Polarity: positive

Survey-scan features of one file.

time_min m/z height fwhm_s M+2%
2.02 506.013 5.9e1 7 -
2.02 138.101 5.7e1 5 -
2.02 430.052 4.6e1 4 -
2.04 470.134 4.9e2 4 -
2.04 425.054 7.6e1 7 -
2.04 512.011 5.4e1 8 -
2.07 496.153 1.1e2 10 -
2.16 145.965 7.9e1 45 -
2.19 101.972 4.5e1 57 -
2.33 538.158 4.3e2 5 -
2.36 500.149 1.9e2 6 -
2.36 141.004 4.9e1 32 -
2.41 146.071 4.6e2 6 -
2.41 522.035 2.1e2 5 -
2.41 386.151 1.9e2 4 -
2.41 224.092 1.6e2 4 -
2.41 524.037 1.4e2 4 -
2.41 129.045 7.4e1 4 -
2.41 174.106 5.9e1 3 -
2.41 206.080 5.6e1 4 -
2.41 101.050 5.3e1 4 -
2.41 131.020 4.9e1 4 -
2.41 250.002 3.6e1 4 -
2.43 226.082 7.1e2 4 -
2.43 209.058 1.4e2 3 -
2.43 227.089 1.3e2 4 -
2.50 223.070 4.6e1 6 -
2.58 120.087 4.5e2 4 -
2.60 241.068 2.4e2 4 -
2.62 240.062 4.7e2 7 -
2.62 146.070 5.4e1 4 -
2.65 664.202 6.1e1 5 -
2.67 450.111 2.0e2 8 -
2.67 158.091 5.8e1 7 -
2.67 468.124 4.9e1 5 -
2.69 161.072 6.9e1 3 -
2.70 308.151 1.9e2 4 -
2.70 186.979 4.9e1 14 -
2.75 140.963 3.6e1 30 -
2.77 141.003 4.5e1 15 -
